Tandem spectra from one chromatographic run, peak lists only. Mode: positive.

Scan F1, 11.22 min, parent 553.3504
| mass | Abund [%] |
| ----- | ----- |
| 497.278 | 100 |
| 551.353 | 62 |
| 498.283 | 60 |
| 551.631 | 23 |
| 441.220 | 16 |
| 550.630 | 16 |
| 551.469 | 10 |
| 499.279 | 9 |
| 481.242 | 8 |
| 331.181 | 8 |
| 442.220 | 7 |
| 551.210 | 7 |
| 497.219 | 7 |
| 551.844 | 6 |
| 123.117 | 6 |
| 265.962 | 6 |
| 266.976 | 6 |
| 460.794 | 6 |
| 172.139 | 6 |
| 497.396 | 6 |
| 544.362 | 6 |
| 282.312 | 5 |

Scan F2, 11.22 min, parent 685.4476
| mass | Abund [%] |
| ----- | ----- |
| 683.431 | 100 |
| 614.328 | 11 |
| 683.585 | 11 |
| 110.056 | 10 |
| 218.072 | 10 |
| 444.118 | 9 |
| 379.245 | 9 |
| 62.086 | 9 |
| 271.098 | 9 |
| 568.487 | 9 |
| 551.479 | 9 |
| 152.131 | 8 |
| 158.968 | 8 |
| 469.918 | 8 |
| 327.216 | 8 |
| 441.338 | 8 |
| 181.171 | 8 |
| 364.943 | 7 |
| 108.078 | 7 |
| 446.877 | 7 |
| 548.124 | 7 |
| 577.896 | 7 |

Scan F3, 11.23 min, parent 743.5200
| mass | Abund [%] |
| ----- | ----- |
| 226.953 | 100 |
| 739.509 | 86 |
| 741.461 | 82 |
| 267.978 | 80 |
| 741.540 | 80 |
| 90.975 | 74 |
| 287.944 | 72 |
| 725.503 | 68 |
| 276.945 | 67 |
| 469.923 | 64 |
| 540.890 | 64 |
| 536.982 | 63 |
| 608.868 | 63 |
| 678.500 | 63 |
| 197.985 | 62 |
| 265.962 | 62 |
| 345.192 | 62 |
| 635.449 | 62 |
| 715.560 | 62 |
| 308.224 | 61 |
| 499.377 | 61 |
| 637.901 | 61 |

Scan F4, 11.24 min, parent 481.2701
| mass | Abund [%] |
| ----- | ----- |
| 481.264 | 100 |
| 441.297 | 58 |
| 442.299 | 21 |
| 107.968 | 6 |
| 182.059 | 6 |
| 408.745 | 6 |
| 479.376 | 5 |
| 411.724 | 5 |
| 217.100 | 5 |
| 225.038 | 5 |
| 275.156 | 5 |
| 276.849 | 5 |
| 283.182 | 5 |
| 312.973 | 5 |
| 365.035 | 5 |
| 415.250 | 5 |
| 133.086 | 4 |
| 263.140 | 4 |
| 413.292 | 4 |
| 291.188 | 4 |
| 338.141 | 4 |
| 127.153 | 4 |

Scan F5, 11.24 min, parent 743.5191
| mass | Abund [%] |
| ----- | ----- |
| 226.954 | 100 |
| 741.489 | 87 |
| 605.878 | 73 |
| 433.249 | 71 |
| 197.976 | 67 |
| 632.381 | 64 |
| 739.507 | 60 |
| 400.225 | 56 |
| 362.928 | 52 |
| 657.353 | 51 |
| 270.984 | 50 |
| 258.103 | 49 |
| 469.930 | 47 |
| 570.468 | 46 |
| 129.987 | 44 |
| 255.202 | 44 |
| 271.131 | 44 |
| 162.937 | 43 |
| 265.959 | 43 |
| 364.165 | 43 |
| 472.899 | 43 |
| 283.099 | 42 |

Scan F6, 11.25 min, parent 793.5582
| mass | Abund [%] |
| ----- | ----- |
| 227.206 | 100 |
| 226.954 | 92 |
| 497.312 | 86 |
| 371.182 | 78 |
| 498.311 | 74 |
| 142.948 | 73 |
| 316.277 | 69 |
| 537.289 | 69 |
| 789.483 | 64 |
| 184.989 | 63 |
| 498.223 | 63 |
| 659.446 | 63 |
| 306.899 | 62 |
| 709.384 | 62 |
| 252.969 | 60 |
| 607.740 | 58 |
| 365.134 | 57 |
| 499.369 | 57 |
| 600.887 | 57 |
| 791.555 | 57 |
| 319.228 | 54 |
| 364.932 | 52 |

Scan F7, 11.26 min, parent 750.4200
| mass | Abund [%] |
| ----- | ----- |
| 709.380 | 100 |
| 711.380 | 54 |
| 710.383 | 52 |
| 712.385 | 16 |
| 713.391 | 4 |
| 693.346 | 4 |

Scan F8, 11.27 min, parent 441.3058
| mass | Abund [%] |
| ----- | ----- |
| 438.504 | 100 |
| 439.505 | 97 |
| 371.158 | 12 |
| 438.792 | 11 |
| 159.122 | 11 |
| 304.977 | 9 |
| 438.234 | 9 |
| 439.288 | 9 |
| 397.197 | 8 |
| 132.098 | 7 |
| 301.968 | 7 |
| 406.708 | 7 |
| 161.096 | 7 |
| 396.365 | 7 |
| 400.659 | 7 |
| 275.111 | 6 |
| 313.128 | 6 |
| 385.076 | 6 |
| 58.014 | 6 |
| 174.098 | 6 |
| 152.146 | 6 |
| 193.192 | 6 |

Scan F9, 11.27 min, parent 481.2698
| mass | Abund [%] |
| ----- | ----- |
| 441.295 | 100 |
| 478.261 | 49 |
| 440.302 | 33 |
| 277.034 | 27 |
| 479.319 | 25 |
| 419.215 | 25 |
| 293.184 | 24 |
| 442.303 | 24 |
| 251.159 | 24 |
| 226.950 | 23 |
| 309.245 | 23 |
| 441.380 | 22 |
| 475.311 | 22 |
| 466.463 | 21 |
| 233.939 | 20 |
| 413.269 | 20 |
| 243.940 | 18 |
| 443.315 | 18 |
| 479.205 | 17 |
| 479.255 | 17 |

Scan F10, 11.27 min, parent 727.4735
| mass | Abund [%] |
| ----- | ----- |
| 685.437 | 100 |
| 158.972 | 60 |
| 725.438 | 51 |
| 217.191 | 50 |
| 725.480 | 49 |
| 687.444 | 48 |
| 686.451 | 47 |
| 657.377 | 46 |
| 483.331 | 44 |
| 294.947 | 37 |
| 226.950 | 35 |
| 524.627 | 35 |
| 260.234 | 35 |
| 311.222 | 35 |
| 682.610 | 35 |
| 257.078 | 33 |
| 517.332 | 33 |
| 252.880 | 33 |
| 414.968 | 32 |
| 302.283 | 31 |
| 629.322 | 31 |
| 321.864 | 31 |

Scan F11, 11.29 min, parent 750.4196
| mass | Abund [%] |
| ----- | ----- |
| 709.379 | 100 |
| 711.379 | 52 |
| 710.383 | 42 |
| 712.383 | 17 |
| 713.386 | 5 |

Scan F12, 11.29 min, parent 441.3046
| mass | Abund [%] |
| ----- | ----- |
| 441.299 | 100 |
| 439.504 | 64 |
| 438.502 | 62 |
| 438.237 | 11 |
| 439.331 | 8 |
| 399.245 | 8 |
| 373.177 | 6 |
| 400.468 | 6 |
| 375.121 | 5 |
| 208.164 | 5 |
| 262.127 | 5 |
| 158.966 | 5 |
| 226.952 | 5 |
| 259.120 | 5 |
| 275.108 | 5 |
| 149.033 | 5 |
| 304.977 | 5 |
| 438.362 | 5 |
| 439.239 | 4 |
| 167.011 | 4 |
| 371.170 | 4 |
| 243.283 | 4 |

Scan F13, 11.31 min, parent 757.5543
| mass | Abund [%] |
| ----- | ----- |
| 712.381 | 100 |
| 755.454 | 62 |
| 713.394 | 59 |
| 714.394 | 36 |
| 226.953 | 28 |
| 488.885 | 25 |
| 430.913 | 21 |
| 754.674 | 20 |
| 552.934 | 19 |
| 557.046 | 19 |
| 566.900 | 17 |
| 753.417 | 17 |
| 656.308 | 17 |
| 215.047 | 16 |
| 228.211 | 16 |
| 318.873 | 16 |
| 400.950 | 16 |
| 158.967 | 16 |
| 373.170 | 16 |
| 334.940 | 15 |
| 556.755 | 15 |
| 687.387 | 15 |

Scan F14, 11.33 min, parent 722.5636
| mass | Abund [%] |
| ----- | ----- |
| 719.822 | 100 |
| 657.362 | 87 |
| 718.818 | 60 |
| 719.546 | 56 |
| 158.969 | 50 |
| 685.432 | 48 |
| 720.408 | 47 |
| 447.911 | 45 |
| 389.008 | 43 |
| 686.449 | 43 |
| 376.172 | 39 |
| 586.488 | 38 |
| 407.187 | 37 |
| 223.204 | 35 |
| 562.532 | 35 |
| 720.514 | 35 |
| 720.584 | 35 |
| 90.973 | 34 |
| 549.478 | 34 |
| 719.405 | 34 |
| 720.778 | 34 |
| 226.951 | 34 |

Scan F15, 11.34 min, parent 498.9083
| mass | Abund [%] |
| ----- | ----- |
| 226.952 | 100 |
| 455.311 | 23 |
| 158.964 | 22 |
| 497.359 | 18 |
| 241.123 | 16 |
| 496.547 | 11 |
| 330.740 | 10 |
| 495.567 | 10 |
| 129.987 | 10 |
| 458.982 | 9 |
| 90.973 | 9 |
| 323.381 | 9 |
| 259.060 | 9 |
| 296.715 | 9 |
| 458.935 | 9 |
| 245.153 | 8 |
| 227.163 | 8 |
| 255.295 | 8 |
| 362.931 | 8 |
| 466.813 | 8 |
| 321.187 | 8 |
| 456.323 | 8 |

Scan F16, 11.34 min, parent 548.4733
| mass | Abund [%] |
| ----- | ----- |
| 481.260 | 100 |
| 545.339 | 65 |
| 504.466 | 48 |
| 74.088 | 47 |
| 465.519 | 43 |
| 150.133 | 43 |
| 280.267 | 43 |
| 412.913 | 42 |
| 433.275 | 40 |
| 363.164 | 39 |
| 546.365 | 38 |
| 189.082 | 36 |
| 503.230 | 36 |
| 544.879 | 36 |
| 158.962 | 35 |
| 496.453 | 35 |
| 191.187 | 35 |
| 311.122 | 35 |
| 119.954 | 34 |
| 130.141 | 34 |
| 343.030 | 34 |
| 546.402 | 34 |

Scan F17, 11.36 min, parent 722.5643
| mass | Abund [%] |
| ----- | ----- |
| 718.811 | 100 |
| 719.814 | 87 |
| 158.965 | 62 |
| 447.901 | 53 |
| 659.483 | 51 |
| 685.418 | 51 |
| 362.931 | 49 |
| 657.373 | 47 |
| 430.915 | 44 |
| 181.120 | 39 |
| 687.440 | 39 |
| 226.995 | 38 |
| 308.149 | 38 |
| 714.684 | 37 |
| 720.814 | 37 |
| 717.890 | 35 |
| 452.186 | 35 |
| 320.881 | 34 |
| 411.196 | 34 |
| 521.324 | 33 |
| 715.253 | 32 |
| 245.225 | 31 |

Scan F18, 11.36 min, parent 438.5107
| mass | Abund [%] |
| ----- | ----- |
| 321.241 | 100 |
| 379.928 | 90 |
| 397.206 | 90 |
| 301.966 | 86 |
| 436.220 | 80 |
| 270.316 | 76 |
| 371.171 | 76 |
| 122.095 | 73 |
| 287.145 | 73 |
| 307.220 | 73 |
| 308.757 | 73 |
| 419.216 | 73 |
| 315.100 | 71 |
| 353.128 | 71 |
| 435.299 | 71 |
| 372.176 | 67 |

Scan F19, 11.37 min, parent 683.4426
| mass | Abund [%] |
| ----- | ----- |
| 683.437 | 100 |
| 681.421 | 12 |
| 226.955 | 11 |
| 613.335 | 10 |
| 235.162 | 9 |
| 243.113 | 8 |
| 680.513 | 8 |
| 158.970 | 7 |
| 317.213 | 7 |
| 379.932 | 7 |
| 417.263 | 7 |
| 537.302 | 7 |
| 549.366 | 7 |
| 593.351 | 7 |
| 597.308 | 6 |
| 233.092 | 6 |
| 362.853 | 6 |
| 543.941 | 6 |
| 623.551 | 6 |
| 383.129 | 6 |
| 161.020 | 6 |
| 465.931 | 6 |

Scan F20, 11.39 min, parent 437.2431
| mass | Abund [%] |
| ----- | ----- |
| 434.287 | 100 |
| 371.159 | 72 |
| 419.232 | 48 |
| 435.318 | 45 |
| 374.271 | 44 |
| 264.052 | 43 |
| 193.051 | 41 |
| 185.151 | 40 |
| 265.965 | 39 |
| 184.886 | 38 |
| 321.864 | 38 |
| 163.012 | 37 |
| 242.289 | 36 |
| 435.214 | 36 |
| 149.021 | 35 |
| 231.091 | 35 |
| 435.285 | 35 |
| 266.184 | 34 |
| 281.882 | 34 |
| 304.988 | 34 |
| 271.338 | 34 |
| 426.882 | 32 |

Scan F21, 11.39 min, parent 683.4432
| mass | Abund [%] |
| ----- | ----- |
| 613.333 | 100 |
| 226.944 | 73 |
| 679.505 | 71 |
| 681.415 | 50 |
| 265.107 | 39 |
| 515.909 | 38 |
| 550.478 | 38 |
| 597.459 | 38 |
| 178.992 | 36 |
| 402.298 | 36 |
| 301.247 | 36 |
| 382.151 | 35 |
| 482.523 | 35 |
| 265.962 | 31 |
| 456.844 | 31 |
| 681.540 | 31 |
| 263.134 | 30 |
| 345.178 | 30 |
| 392.398 | 30 |
| 441.305 | 30 |
| 582.375 | 30 |
| 297.274 | 29 |

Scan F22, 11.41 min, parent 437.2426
| mass | Abund [%] |
| ----- | ----- |
| 437.236 | 100 |
| 435.296 | 8 |
| 434.294 | 6 |
| 296.329 | 6 |
| 204.085 | 5 |
| 408.429 | 5 |
| 216.925 | 5 |
| 189.011 | 5 |
| 188.989 | 4 |
| 349.280 | 4 |
| 322.203 | 4 |
| 357.160 | 4 |
| 435.224 | 4 |
| 253.128 | 4 |
| 270.975 | 4 |
| 184.888 | 4 |
| 242.280 | 4 |
| 435.336 | 4 |
| 371.169 | 3 |

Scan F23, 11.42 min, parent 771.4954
| mass | Abund [%] |
| ----- | ----- |
| 771.484 | 100 |
| 226.952 | 61 |
| 158.963 | 37 |
| 430.916 | 35 |
| 362.926 | 28 |
| 498.905 | 18 |
| 566.889 | 17 |
| 767.582 | 13 |
| 177.020 | 12 |
| 568.905 | 12 |
| 692.831 | 11 |
| 265.964 | 10 |
| 184.892 | 10 |
| 768.602 | 10 |
| 543.260 | 9 |
| 159.972 | 9 |
| 165.015 | 9 |
| 702.865 | 9 |
| 393.199 | 9 |
| 534.833 | 9 |
| 133.098 | 9 |
| 697.448 | 9 |

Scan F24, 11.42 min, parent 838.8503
| mass | Abund [%] |
| ----- | ----- |
| 226.951 | 100 |
| 566.884 | 22 |
| 702.859 | 22 |
| 362.925 | 20 |
| 430.917 | 20 |
| 771.495 | 16 |
| 634.872 | 16 |
| 291.194 | 13 |
| 585.440 | 13 |
| 216.928 | 10 |
| 609.505 | 9 |
| 836.863 | 9 |
| 294.941 | 9 |
| 158.966 | 9 |
| 835.488 | 9 |
| 109.098 | 8 |
| 150.131 | 8 |
| 499.922 | 8 |
| 123.113 | 8 |
| 526.819 | 8 |
| 202.040 | 7 |
| 511.294 | 7 |

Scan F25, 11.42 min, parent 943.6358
| mass | Abund [%] |
| ----- | ----- |
| 943.626 | 100 |
| 226.952 | 28 |
| 831.502 | 24 |
| 832.502 | 19 |
| 639.402 | 17 |
| 640.413 | 16 |
| 227.950 | 15 |
| 719.374 | 15 |
| 879.497 | 15 |
| 522.595 | 13 |
| 524.636 | 12 |
| 603.320 | 11 |
| 122.095 | 11 |
| 634.890 | 11 |
| 566.924 | 10 |
| 191.074 | 10 |
| 226.786 | 10 |
| 333.936 | 10 |
| 413.221 | 10 |
| 573.378 | 10 |
| 622.404 | 10 |
| 793.814 | 10 |

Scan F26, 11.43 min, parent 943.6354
| mass | Abund [%] |
| ----- | ----- |
| 943.626 | 100 |
| 226.951 | 19 |
| 831.501 | 14 |
| 639.411 | 11 |
| 832.492 | 9 |
| 809.878 | 6 |
| 719.383 | 6 |
| 621.388 | 6 |
| 375.162 | 6 |
| 673.881 | 6 |
| 770.869 | 6 |
| 802.563 | 6 |
| 173.079 | 5 |
| 213.062 | 5 |
| 409.343 | 5 |
| 569.853 | 5 |
| 265.957 | 5 |
| 386.118 | 5 |
| 535.285 | 5 |
| 439.182 | 5 |
| 609.791 | 5 |
| 702.909 | 5 |

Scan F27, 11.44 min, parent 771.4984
| mass | Abund [%] |
| ----- | ----- |
| 226.952 | 100 |
| 430.910 | 29 |
| 158.963 | 23 |
| 320.878 | 17 |
| 566.888 | 14 |
| 362.924 | 14 |
| 634.872 | 13 |
| 767.509 | 13 |
| 294.942 | 12 |
| 498.905 | 11 |
| 133.098 | 10 |
| 768.565 | 10 |
| 769.595 | 10 |
| 704.852 | 10 |
| 167.143 | 9 |
| 197.982 | 8 |
| 632.919 | 8 |
| 429.894 | 8 |
| 194.193 | 8 |
| 417.008 | 8 |
| 537.898 | 8 |
| 318.175 | 7 |

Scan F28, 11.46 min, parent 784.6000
| mass | Abund [%] |
| ----- | ----- |
| 784.591 | 100 |
| 226.951 | 14 |
| 430.915 | 13 |
| 498.913 | 10 |
| 447.909 | 9 |
| 781.525 | 8 |
| 646.509 | 7 |
| 781.201 | 6 |
| 386.259 | 6 |
| 318.899 | 5 |
| 283.262 | 5 |
| 174.943 | 5 |
| 158.969 | 5 |
| 397.247 | 5 |
| 646.843 | 5 |
| 505.384 | 5 |
| 767.694 | 5 |
| 269.248 | 5 |
| 414.306 | 5 |
| 432.911 | 5 |
| 510.847 | 5 |
| 782.495 | 5 |

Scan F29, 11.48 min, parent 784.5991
| mass | Abund [%] |
| ----- | ----- |
| 784.589 | 100 |
| 226.953 | 23 |
| 515.899 | 14 |
| 122.094 | 11 |
| 362.928 | 11 |
| 773.318 | 10 |
| 779.456 | 9 |
| 184.895 | 8 |
| 424.265 | 8 |
| 227.957 | 8 |
| 782.534 | 8 |
| 615.396 | 8 |
| 634.884 | 7 |
| 599.097 | 7 |
| 158.959 | 7 |
| 387.245 | 7 |
| 572.022 | 7 |
| 780.473 | 7 |
| 782.832 | 7 |
| 698.475 | 7 |
| 257.111 | 7 |
| 502.338 | 7 |

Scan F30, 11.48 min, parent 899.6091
| mass | Abund [%] |
| ----- | ----- |
| 899.597 | 100 |
| 787.471 | 16 |
| 226.950 | 12 |
| 897.477 | 8 |
| 595.379 | 8 |
| 533.352 | 6 |
| 460.225 | 6 |
| 790.495 | 6 |
| 897.669 | 6 |
| 455.309 | 6 |
| 676.348 | 5 |
| 274.878 | 5 |
| 627.231 | 5 |
| 285.947 | 5 |
| 510.304 | 5 |
| 513.212 | 5 |
| 634.593 | 5 |
| 675.350 | 5 |
| 657.338 | 4 |
| 420.894 | 4 |
| 329.180 | 4 |
| 833.829 | 4 |

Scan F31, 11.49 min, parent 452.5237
| mass | Abund [%] |
| ----- | ----- |
| 452.521 | 100 |
| 449.362 | 13 |
| 337.142 | 11 |
| 413.278 | 10 |
| 295.149 | 10 |
| 175.009 | 9 |
| 439.387 | 9 |
| 450.400 | 9 |
| 414.273 | 9 |
| 213.077 | 9 |
| 371.170 | 9 |
| 314.985 | 8 |
| 374.431 | 8 |
| 435.213 | 8 |
| 450.360 | 7 |
| 329.171 | 5 |

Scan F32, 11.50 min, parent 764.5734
| mass | Abund [%] |
| ----- | ----- |
| 764.565 | 100 |
| 226.949 | 23 |
| 761.600 | 11 |
| 582.549 | 10 |
| 362.922 | 9 |
| 760.885 | 8 |
| 329.249 | 7 |
| 762.988 | 7 |
| 536.534 | 6 |
| 727.491 | 6 |
| 270.972 | 6 |
| 408.141 | 6 |
| 532.890 | 6 |
| 264.276 | 6 |
| 345.232 | 6 |
| 519.497 | 6 |
| 254.249 | 6 |
| 420.882 | 6 |
| 498.897 | 6 |
| 694.615 | 6 |
| 740.819 | 6 |
| 265.971 | 6 |

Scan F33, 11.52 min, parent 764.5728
| mass | Abund [%] |
| ----- | ----- |
| 764.562 | 100 |
| 226.951 | 10 |
| 582.546 | 8 |
| 600.558 | 7 |
| 482.309 | 6 |
| 265.968 | 5 |
| 760.539 | 5 |
| 511.334 | 5 |
| 697.466 | 5 |
| 217.108 | 5 |
| 560.931 | 5 |
| 455.457 | 4 |
| 743.774 | 4 |
| 300.296 | 4 |
| 431.932 | 4 |
| 634.875 | 4 |
| 264.273 | 4 |
| 283.261 | 4 |
| 491.930 | 4 |
| 510.408 | 4 |
| 684.270 | 4 |
| 697.516 | 4 |

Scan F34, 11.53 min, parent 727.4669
| mass | Abund [%] |
| ----- | ----- |
| 727.460 | 100 |
| 685.437 | 12 |
| 123.081 | 11 |
| 430.913 | 11 |
| 659.364 | 10 |
| 712.572 | 10 |
| 724.654 | 9 |
| 592.831 | 9 |
| 253.173 | 9 |
| 725.634 | 9 |
| 227.203 | 8 |
| 370.257 | 8 |
| 662.543 | 8 |
| 724.479 | 8 |
| 422.885 | 8 |
| 362.923 | 7 |
| 723.423 | 7 |
| 252.885 | 7 |
| 499.395 | 7 |
| 686.444 | 7 |
| 158.960 | 7 |
| 188.067 | 7 |

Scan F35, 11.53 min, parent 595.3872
| mass | Abund [%] |
| ----- | ----- |
| 595.379 | 100 |
| 226.953 | 20 |
| 158.966 | 18 |
| 525.295 | 15 |
| 526.295 | 12 |
| 592.406 | 9 |
| 362.922 | 8 |
| 563.365 | 8 |
| 283.265 | 8 |
| 424.175 | 8 |
| 460.385 | 8 |
| 480.962 | 7 |
| 527.287 | 7 |
| 388.857 | 7 |
| 456.302 | 7 |
| 517.558 | 7 |
| 230.119 | 7 |
| 254.289 | 7 |
| 296.141 | 7 |
| 310.348 | 7 |
| 398.411 | 7 |
| 490.395 | 7 |

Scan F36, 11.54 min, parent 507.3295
| mass | Abund [%] |
| ----- | ----- |
| 507.331 | 100 |
| 504.293 | 20 |
| 441.295 | 19 |
| 469.324 | 18 |
| 437.232 | 17 |
| 459.219 | 15 |
| 267.267 | 15 |
| 250.231 | 14 |
| 257.302 | 14 |
| 462.791 | 13 |
| 200.956 | 12 |
| 333.171 | 12 |
| 438.237 | 12 |
| 384.064 | 12 |
| 443.296 | 12 |
| 487.241 | 12 |
| 505.350 | 11 |
| 505.609 | 11 |
| 491.414 | 11 |
| 435.001 | 11 |
| 460.213 | 11 |
| 199.099 | 10 |

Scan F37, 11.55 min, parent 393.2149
| mass | Abund [%] |
| ----- | ----- |
| 393.210 | 100 |
| 158.963 | 14 |
| 391.198 | 7 |
| 254.997 | 7 |
| 116.053 | 6 |
| 242.256 | 6 |
| 240.133 | 6 |
| 173.118 | 6 |
| 98.954 | 5 |
| 362.199 | 5 |
| 262.161 | 5 |
| 247.165 | 5 |
| 218.918 | 5 |
| 391.251 | 5 |
| 391.108 | 4 |
| 239.122 | 4 |
| 256.962 | 4 |
| 391.280 | 4 |
| 201.018 | 4 |
| 226.946 | 4 |

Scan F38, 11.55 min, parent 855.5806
| mass | Abund [%] |
| ----- | ----- |
| 855.571 | 100 |
| 743.447 | 33 |
| 226.949 | 10 |
| 744.441 | 8 |
| 551.357 | 8 |
| 632.320 | 8 |
| 441.294 | 8 |
| 719.865 | 7 |
| 455.312 | 7 |
| 613.313 | 5 |
| 633.339 | 5 |
| 362.924 | 5 |
| 631.325 | 5 |
| 270.966 | 4 |
| 576.214 | 4 |
| 107.086 | 4 |
| 259.148 | 4 |
| 852.593 | 4 |
| 532.895 | 4 |
| 583.875 | 4 |
| 851.613 | 4 |
| 442.307 | 4 |

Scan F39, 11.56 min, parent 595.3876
| mass | Abund [%] |
| ----- | ----- |
| 595.384 | 100 |
| 576.496 | 32 |
| 577.504 | 23 |
| 592.395 | 14 |
| 525.290 | 13 |
| 593.360 | 12 |
| 492.553 | 11 |
| 294.005 | 11 |
| 284.290 | 11 |
| 176.108 | 10 |
| 282.310 | 10 |
| 244.102 | 9 |
| 576.591 | 9 |
| 538.595 | 9 |
| 315.222 | 9 |
| 130.063 | 8 |
| 141.075 | 8 |
| 166.129 | 8 |
| 94.067 | 8 |
| 226.954 | 8 |
| 296.326 | 8 |
| 578.499 | 8 |

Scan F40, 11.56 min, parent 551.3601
| mass | Abund [%] |
| ----- | ----- |
| 551.358 | 100 |
| 313.181 | 40 |
| 481.260 | 16 |
| 183.100 | 16 |
| 469.195 | 11 |
| 270.314 | 11 |
| 277.172 | 11 |
| 317.920 | 11 |
| 549.165 | 11 |
| 549.401 | 11 |
| 130.158 | 10 |
| 268.303 | 10 |
| 299.341 | 10 |
| 483.304 | 10 |
| 298.340 | 10 |
| 493.560 | 10 |
| 217.105 | 9 |
| 365.262 | 9 |
| 465.513 | 9 |
| 484.201 | 9 |
| 316.941 | 9 |
| 426.444 | 9 |

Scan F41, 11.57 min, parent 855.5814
| mass | Abund [%] |
| ----- | ----- |
| 855.571 | 100 |
| 743.445 | 16 |
| 551.357 | 11 |
| 226.953 | 9 |
| 744.453 | 8 |
| 631.321 | 7 |
| 489.313 | 5 |
| 631.482 | 5 |
| 441.295 | 4 |
| 787.835 | 4 |
| 745.455 | 4 |
| 716.563 | 4 |
| 583.882 | 4 |
| 566.894 | 4 |
| 719.853 | 4 |
| 430.915 | 4 |
| 632.328 | 3 |
| 651.865 | 3 |
| 302.991 | 3 |
| 265.079 | 3 |
| 311.937 | 3 |
| 438.502 | 3 |

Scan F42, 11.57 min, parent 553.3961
| mass | Abund [%] |
| ----- | ----- |
| 553.389 | 100 |
| 551.356 | 35 |
| 550.626 | 17 |
| 551.633 | 15 |
| 313.179 | 12 |
| 122.095 | 7 |
| 226.952 | 6 |
| 226.256 | 6 |
| 551.565 | 6 |
| 282.287 | 5 |
| 216.931 | 5 |
| 483.301 | 5 |
| 264.279 | 4 |
| 270.311 | 4 |
| 483.257 | 4 |
| 158.966 | 4 |
| 492.309 | 4 |
| 390.836 | 4 |
| 481.271 | 4 |
| 551.835 | 4 |
| 268.299 | 4 |
| 199.099 | 4 |

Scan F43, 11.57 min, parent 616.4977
| mass | Abund [%] |
| ----- | ----- |
| 616.491 | 100 |
| 613.342 | 28 |
| 614.342 | 25 |
| 474.353 | 14 |
| 599.486 | 11 |
| 281.182 | 9 |
| 552.334 | 9 |
| 478.939 | 9 |
| 389.201 | 8 |
| 416.350 | 8 |
| 346.282 | 8 |
| 399.264 | 8 |
| 584.372 | 8 |
| 226.957 | 7 |
| 614.575 | 7 |
| 462.353 | 7 |
| 320.978 | 7 |
| 549.331 | 7 |
| 551.170 | 7 |
| 557.504 | 7 |
| 273.188 | 7 |
| 373.091 | 7 |

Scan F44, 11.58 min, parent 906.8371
| mass | Abund [%] |
| ----- | ----- |
| 226.951 | 100 |
| 634.877 | 44 |
| 362.928 | 40 |
| 158.964 | 29 |
| 904.572 | 29 |
| 294.935 | 19 |
| 903.567 | 19 |
| 498.909 | 18 |
| 702.863 | 16 |
| 299.072 | 15 |
| 283.254 | 15 |
| 838.839 | 15 |
| 494.559 | 14 |
| 627.250 | 13 |
| 483.338 | 12 |
| 298.859 | 11 |
| 519.247 | 10 |
| 629.246 | 10 |
| 197.971 | 10 |
| 725.532 | 10 |
| 430.923 | 9 |
| 536.437 | 9 |

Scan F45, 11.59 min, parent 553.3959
| mass | Abund [%] |
| ----- | ----- |
| 553.388 | 100 |
| 551.353 | 58 |
| 550.630 | 21 |
| 551.630 | 18 |
| 313.179 | 11 |
| 265.957 | 7 |
| 551.826 | 6 |
| 226.965 | 6 |
| 215.083 | 5 |
| 267.000 | 4 |
| 185.084 | 4 |
| 515.784 | 4 |
| 465.238 | 4 |
| 465.516 | 4 |
| 470.467 | 4 |
| 254.289 | 4 |
| 522.562 | 4 |
| 314.183 | 4 |
| 245.946 | 4 |
| 551.687 | 4 |
| 283.201 | 4 |
| 315.204 | 4 |

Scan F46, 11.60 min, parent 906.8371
| mass | Abund [%] |
| ----- | ----- |
| 226.952 | 100 |
| 770.858 | 38 |
| 903.566 | 27 |
| 904.575 | 22 |
| 363.931 | 20 |
| 362.930 | 20 |
| 634.871 | 19 |
| 627.237 | 17 |
| 158.962 | 16 |
| 567.222 | 15 |
| 725.505 | 15 |
| 566.882 | 13 |
| 628.236 | 13 |
| 430.906 | 13 |
| 391.202 | 12 |
| 401.951 | 11 |
| 480.307 | 11 |
| 99.078 | 10 |
| 387.253 | 10 |
| 612.437 | 10 |
| 130.160 | 10 |
| 858.620 | 10 |

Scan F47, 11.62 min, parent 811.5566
| mass | Abund [%] |
| ----- | ----- |
| 811.546 | 100 |
| 226.951 | 19 |
| 699.415 | 13 |
| 700.427 | 11 |
| 507.329 | 8 |
| 587.293 | 8 |
| 809.563 | 8 |
| 150.125 | 7 |
| 158.964 | 6 |
| 537.928 | 6 |
| 508.324 | 6 |
| 430.907 | 5 |
| 588.302 | 5 |
| 809.504 | 5 |
| 445.287 | 5 |
| 337.861 | 5 |
| 200.958 | 5 |
| 469.916 | 5 |
| 537.900 | 4 |
| 701.412 | 4 |
| 474.931 | 4 |
| 269.957 | 4 |

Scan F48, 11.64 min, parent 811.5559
| mass | Abund [%] |
| ----- | ----- |
| 699.416 | 100 |
| 507.327 | 52 |
| 587.293 | 42 |
| 226.954 | 42 |
| 700.424 | 39 |
| 588.297 | 31 |
| 508.330 | 24 |
| 537.907 | 18 |
| 265.965 | 13 |
| 570.288 | 13 |
| 445.292 | 12 |
| 353.106 | 10 |
| 569.287 | 10 |
| 446.290 | 10 |
| 471.394 | 10 |
| 316.161 | 10 |
| 390.253 | 10 |
| 188.019 | 9 |
| 199.092 | 9 |
| 232.096 | 9 |
| 225.983 | 9 |
| 263.089 | 9 |

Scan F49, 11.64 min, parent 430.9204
| mass | Abund [%] |
| ----- | ----- |
| 226.951 | 100 |
| 158.963 | 25 |
| 429.373 | 25 |
| 429.321 | 19 |
| 165.089 | 10 |
| 151.074 | 7 |
| 429.182 | 7 |
| 305.100 | 7 |
| 184.146 | 6 |
| 428.265 | 6 |
| 149.028 | 6 |
| 375.203 | 6 |
| 90.971 | 6 |
| 397.242 | 6 |
| 429.206 | 6 |
| 135.080 | 5 |
| 428.347 | 5 |
| 228.951 | 5 |
| 415.247 | 5 |
| 227.951 | 5 |
| 122.093 | 5 |
| 242.131 | 5 |

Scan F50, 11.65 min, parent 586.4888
| mass | Abund [%] |
| ----- | ----- |
| 586.481 | 100 |
| 584.460 | 11 |
| 243.946 | 9 |
| 583.472 | 8 |
| 379.920 | 8 |
| 520.484 | 8 |
| 158.968 | 7 |
| 343.144 | 7 |
| 501.440 | 7 |
| 343.067 | 7 |
| 311.301 | 6 |
| 315.206 | 6 |
| 401.940 | 6 |
| 584.355 | 6 |
| 460.347 | 6 |
| 547.726 | 6 |
| 480.236 | 6 |
| 551.316 | 6 |
| 331.128 | 6 |
| 362.927 | 6 |
| 483.263 | 6 |
| 519.196 | 6 |

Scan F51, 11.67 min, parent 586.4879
| mass | Abund [%] |
| ----- | ----- |
| 586.482 | 100 |
| 551.323 | 13 |
| 583.340 | 7 |
| 315.104 | 6 |
| 226.954 | 6 |
| 421.167 | 6 |
| 447.896 | 6 |
| 584.398 | 6 |
| 243.941 | 6 |
| 200.107 | 5 |
| 351.153 | 5 |
| 458.280 | 5 |
| 282.949 | 5 |
| 291.247 | 5 |
| 384.871 | 5 |
| 476.976 | 5 |
| 525.304 | 5 |
| 539.302 | 5 |
| 583.886 | 5 |
| 550.300 | 4 |
| 309.303 | 4 |
| 397.726 | 4 |

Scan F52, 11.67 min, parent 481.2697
| mass | Abund [%] |
| ----- | ----- |
| 481.263 | 100 |
| 441.300 | 23 |
| 443.291 | 10 |
| 478.318 | 9 |
| 373.175 | 7 |
| 441.453 | 6 |
| 442.303 | 6 |
| 256.266 | 6 |
| 352.351 | 6 |
| 172.004 | 6 |
| 397.679 | 6 |
| 478.498 | 6 |
| 451.125 | 6 |
| 359.125 | 5 |
| 133.087 | 5 |
| 285.156 | 5 |
| 411.217 | 5 |
| 333.206 | 5 |
| 320.931 | 5 |
| 439.281 | 5 |
| 164.101 | 5 |
| 187.014 | 5 |

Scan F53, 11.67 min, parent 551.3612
| mass | Abund [%] |
| ----- | ----- |
| 551.355 | 100 |
| 481.262 | 14 |
| 254.285 | 11 |
| 296.331 | 9 |
| 282.317 | 8 |
| 465.244 | 8 |
| 549.568 | 7 |
| 209.041 | 6 |
| 547.983 | 6 |
| 548.258 | 6 |
| 549.442 | 6 |
| 368.023 | 6 |
| 349.931 | 6 |
| 426.291 | 6 |
| 503.237 | 6 |
| 299.351 | 5 |
| 549.297 | 5 |
| 479.264 | 5 |
| 498.905 | 5 |
| 277.248 | 5 |
| 417.239 | 5 |
| 505.262 | 5 |

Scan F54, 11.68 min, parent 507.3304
| mass | Abund [%] |
| ----- | ----- |
| 507.327 | 100 |
| 437.239 | 19 |
| 441.291 | 19 |
| 270.160 | 11 |
| 301.230 | 11 |
| 437.177 | 10 |
| 197.151 | 10 |
| 466.491 | 10 |
| 250.992 | 9 |
| 301.164 | 9 |
| 353.170 | 9 |
| 312.324 | 9 |
| 437.788 | 9 |
| 288.154 | 8 |
| 436.263 | 8 |
| 462.459 | 8 |
| 239.079 | 8 |
| 371.158 | 8 |
| 461.164 | 8 |
| 372.161 | 8 |
| 215.094 | 7 |
| 304.972 | 7 |

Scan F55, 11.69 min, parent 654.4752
| mass | Abund [%] |
| ----- | ----- |
| 586.478 | 100 |
| 587.479 | 32 |
| 226.952 | 27 |
| 652.425 | 14 |
| 243.946 | 10 |
| 651.245 | 10 |
| 128.149 | 10 |
| 211.060 | 10 |
| 609.473 | 10 |
| 362.929 | 10 |
| 231.100 | 9 |
| 342.257 | 9 |
| 181.957 | 9 |
| 382.131 | 9 |
| 585.484 | 8 |
| 283.264 | 8 |
| 654.472 | 8 |
| 298.284 | 8 |
| 441.289 | 8 |
| 588.468 | 8 |
| 187.033 | 8 |
| 488.421 | 8 |

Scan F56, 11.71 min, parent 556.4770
| mass | Abund [%] |
| ----- | ----- |
| 556.470 | 100 |
| 554.367 | 19 |
| 553.285 | 17 |
| 553.390 | 17 |
| 282.948 | 11 |
| 535.476 | 10 |
| 517.472 | 9 |
| 307.241 | 9 |
| 122.099 | 9 |
| 129.989 | 9 |
| 188.123 | 9 |
| 108.084 | 8 |
| 554.876 | 8 |
| 259.041 | 8 |
| 378.173 | 8 |
| 517.990 | 8 |
| 336.931 | 8 |
| 489.080 | 8 |
| 385.159 | 8 |
| 493.862 | 8 |
| 158.966 | 8 |
| 203.124 | 7 |

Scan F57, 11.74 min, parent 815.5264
| mass | Abund [%] |
| ----- | ----- |
| 812.564 | 100 |
| 226.952 | 86 |
| 811.551 | 69 |
| 812.627 | 51 |
| 813.487 | 42 |
| 306.157 | 39 |
| 661.301 | 39 |
| 252.877 | 36 |
| 174.119 | 35 |
| 442.874 | 34 |
| 417.925 | 34 |
| 679.936 | 34 |
| 202.860 | 33 |
| 725.410 | 33 |
| 129.982 | 31 |
| 273.081 | 31 |
| 362.932 | 31 |
| 550.421 | 30 |
| 355.010 | 30 |
| 387.266 | 30 |
| 471.060 | 30 |
| 507.316 | 30 |

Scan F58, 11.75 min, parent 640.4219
| mass | Abund [%] |
| ----- | ----- |
| 283.265 | 100 |
| 574.482 | 84 |
| 575.477 | 67 |
| 569.336 | 56 |
| 158.962 | 52 |
| 311.298 | 48 |
| 637.532 | 47 |
| 391.192 | 41 |
| 310.308 | 36 |
| 619.432 | 36 |
| 638.410 | 35 |
| 355.217 | 32 |
| 216.093 | 29 |
| 637.379 | 29 |
| 606.377 | 28 |
| 314.157 | 28 |
| 555.201 | 28 |
| 441.290 | 27 |
| 554.367 | 27 |
| 430.917 | 26 |
| 161.096 | 26 |
| 369.164 | 26 |

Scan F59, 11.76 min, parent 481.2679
| mass | Abund [%] |
| ----- | ----- |
| 481.263 | 100 |
| 441.298 | 34 |
| 256.267 | 14 |
| 102.097 | 9 |
| 475.316 | 8 |
| 270.336 | 8 |
| 273.101 | 8 |
| 442.316 | 8 |
| 188.101 | 7 |
| 311.174 | 7 |
| 315.149 | 7 |
| 478.279 | 7 |
| 219.111 | 7 |
| 411.228 | 7 |
| 107.970 | 6 |
| 320.317 | 6 |
| 152.031 | 6 |
| 228.237 | 6 |
| 226.949 | 6 |
| 453.248 | 5 |
| 189.019 | 5 |
| 400.301 | 5 |

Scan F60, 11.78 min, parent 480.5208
| mass | Abund [%] |
| ----- | ----- |
| 480.515 | 100 |
| 441.300 | 39 |
| 226.954 | 12 |
| 442.305 | 10 |
| 158.961 | 9 |
| 257.266 | 6 |
| 413.209 | 6 |
| 256.265 | 6 |
| 341.120 | 6 |
| 478.552 | 6 |
| 434.332 | 5 |
| 197.011 | 5 |
| 443.750 | 5 |
| 476.437 | 5 |
| 461.292 | 5 |
| 478.274 | 5 |
| 433.310 | 5 |
| 438.422 | 5 |
| 155.082 | 5 |
| 75.102 | 5 |
| 193.021 | 5 |
| 209.042 | 5 |

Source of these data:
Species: Cyanobacteria
Instrument: maXis
Preparation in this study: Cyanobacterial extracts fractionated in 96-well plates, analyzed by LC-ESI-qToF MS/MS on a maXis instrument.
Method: LC-ESI-qToF MS/MS, maXis
Study: Cyanobacteria
